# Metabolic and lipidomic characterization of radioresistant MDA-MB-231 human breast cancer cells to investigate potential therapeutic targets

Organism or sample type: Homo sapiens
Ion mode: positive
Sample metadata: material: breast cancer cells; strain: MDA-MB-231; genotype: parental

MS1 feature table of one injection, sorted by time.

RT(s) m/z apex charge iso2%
78 775.3 2.3e4 - -
78 705.2 2.0e4 - -
78 797.7 2.0e4 - -
78 814.1 1.6e4 - -
78 639.0 1.5e4 - -
78 746.9 2.0e4 - -
78 1035.3 1.7e4 - -
78 1014.2 2.2e4 1 -
78 735.7 1.9e4 - -
78 641.8 1.6e4 - -
78 1019.6 1.5e4 - -
78 820.5 2.5e4 - -
78 816.7 2.2e4 - -
78 752.3 1.6e4 - -
78 576.3 2.0e4 - -
78 1057.6 1.9e4 - -
78 703.9 1.6e4 - -
78 692.6 1.6e4 - -
78 645.0 1.5e4 - -
79 1009.6 2.0e4 - -
79 809.6 1.6e4 - -
79 1155.9 1.4e4 - -
79 744.5 2.0e4 - -
79 783.6 2.0e4 - -
79 596.2 1.8e4 - -
79 532.6 1.5e4 - -
79 795.4 1.5e4 - -
79 613.7 1.5e4 - -
79 1070.2 1.5e4 - -
79 784.0 1.4e4 - -
79 746.6 3.0e4 - -
79 643.1 1.8e4 - -
79 830.3 1.7e4 - -
79 523.0 1.7e4 - -
79 1042.4 1.5e4 1 -
79 827.6 1.5e4 - -
79 785.1 2.7e4 - -
79 718.6 2.1e4 - -
79 843.1 2.1e4 - -
79 730.7 1.6e4 - -
79 776.9 1.5e4 - -
79 808.9 2.2e4 - -
79 834.1 2.1e4 - -
79 721.5 2.1e4 - -
79 843.7 1.7e4 - -
79 706.5 2.5e4 - -
79 615.1 2.5e4 1 -
79 798.9 1.9e4 - -
79 592.1 1.7e4 - -
79 1041.3 1.6e4 - -
79 826.2 1.6e4 - -
79 640.1 1.6e4 - -
79 774.3 1.6e4 - -
79 648.7 1.5e4 - -
79 782.3 1.5e4 - -
79 837.2 1.5e4 - -
79 721.5 1.9e4 - -
79 985.4 1.9e4 1 -
79 775.6 1.8e4 - -
79 685.0 1.7e4 - -
79 1015.4 1.5e4 1 -
79 799.9 2.8e4 - -
79 1036.1 2.4e4 - -
79 986.0 1.6e4 - -
79 1072.2 1.6e4 - -
79 575.8 1.5e4 - -
79 719.1 1.5e4 - -
79 1071.7 1.5e4 - -
80 734.6 3.0e4 - -
80 626.9 2.2e4 - -
80 1036.6 1.9e4 - -
80 686.1 1.6e4 - -
80 897.0 1.6e4 - -
80 716.7 1.5e4 - -
80 1044.3 1.4e4 - -
80 762.2 2.3e4 - -
80 774.8 2.2e4 - -
80 752.4 1.9e4 - -
80 835.6 1.7e4 - -
80 987.4 1.7e4 - -
80 606.9 1.6e4 - -
80 734.2 2.2e4 - -
80 812.5 1.9e4 1 -
80 733.2 1.8e4 - -
80 580.5 1.7e4 - -
80 793.4 1.7e4 1 -
80 746.7 3.0e4 - -
80 782.5 2.8e4 - -
80 563.3 2.8e4 1 -
80 776.3 2.1e4 - -
80 1008.8 2.0e4 - -
80 707.5 1.8e4 - -
80 640.8 1.8e4 - -
80 806.4 1.7e4 - -
80 772.6 1.6e4 - -
80 624.4 1.5e4 - -
80 592.8 3.0e4 - -
80 594.4 2.7e4 - -
80 627.1 1.9e4 - -
80 706.6 1.9e4 - -
80 745.1 1.5e4 - -
80 532.1 2.8e4 1 -
80 611.6 2.5e4 - -
80 641.2 2.3e4 - -
80 835.3 2.0e4 - -
80 806.6 2.0e4 - -
80 1037.4 1.9e4 - -
80 595.8 2.3e4 - -
80 1014.3 2.2e4 - -
80 790.3 1.9e4 - -
80 799.2 1.9e4 - -
80 775.1 1.6e4 - -
80 707.8 1.5e4 - -
80 532.3 2.5e4 - -
80 776.3 2.2e4 - -
80 704.5 1.9e4 1 -
80 1014.7 1.7e4 - -
80 1071.8 1.5e4 1 -
80 772.8 1.5e4 - -
81 762.6 2.5e4 - -
81 641.9 2.4e4 - -
81 684.1 2.1e4 - -
81 576.7 1.9e4 - -
81 1168.5 1.8e4 1 -
81 703.6 1.7e4 - -
81 1038.6 1.6e4 - -
81 504.7 1.6e4 - -
81 641.5 1.6e4 - -
81 798.3 1.6e4 - -
81 895.9 1.6e4 - -
81 795.5 1.6e4 - -
81 1070.4 1.5e4 - -
81 718.5 2.4e4 - -
81 1009.7 2.3e4 - -
81 896.0 1.9e4 - -
81 960.3 1.8e4 1 -
81 627.4 1.7e4 - -
81 791.8 1.6e4 - -
81 590.2 1.8e4 - -
81 685.2 1.6e4 - -
81 622.5 1.6e4 - -
81 1036.0 1.6e4 - -
81 794.7 1.6e4 - -
81 522.5 1.6e4 - -
81 720.6 2.9e4 - -
81 820.4 2.8e4 - -
81 814.5 1.7e4 - -
81 562.8 1.6e4 - -
81 685.8 1.5e4 - -
81 1009.4 2.9e4 - -
81 684.1 2.1e4 - -
81 579.7 1.6e4 - -
81 735.7 1.5e4 - -
81 642.4 1.5e4 - -
81 746.4 3.0e4 - -
81 733.8 2.9e4 - -
81 1038.2 1.6e4 - -
81 1072.6 1.6e4 - -
85 616.1 3.0e4 - -
85 627.5 2.8e4 1 -
85 633.0 2.8e4 1 -
85 611.5 2.6e4 - -
85 601.1 2.4e4 1 -
85 647.5 2.2e4 1 -
85 641.4 2.2e4 1 -
85 596.1 2.0e4 - -
85 677.2 2.0e4 1 -
85 612.4 2.0e4 - -
85 627.8 2.0e4 - -
85 628.8 1.7e4 - -
85 708.3 1.6e4 - -
85 646.2 1.6e4 - -
85 630.9 2.9e4 1 -
85 617.1 2.9e4 1 -
85 577.0 2.8e4 - -
85 625.1 2.7e4 - -
85 611.8 2.7e4 - -
85 607.1 2.7e4 - -
85 627.0 2.7e4 1 -
85 608.1 2.7e4 - -
85 598.8 2.6e4 - -
85 616.8 2.6e4 - -
85 818.1 2.6e4 - -
85 824.2 2.6e4 - -
85 629.0 2.6e4 1 -
85 579.3 2.5e4 - -
85 592.4 2.5e4 - -
85 832.6 2.4e4 - -
85 617.2 2.4e4 - -
85 576.8 2.3e4 - -
85 594.0 2.3e4 - -
85 585.0 2.3e4 - -
85 704.4 2.2e4 - -
85 686.8 2.2e4 - -
85 814.6 2.1e4 - -
85 563.4 2.1e4 - -
85 1026.2 2.1e4 1 -
85 625.9 2.1e4 - -
85 624.3 2.0e4 - -
85 822.1 2.0e4 - -
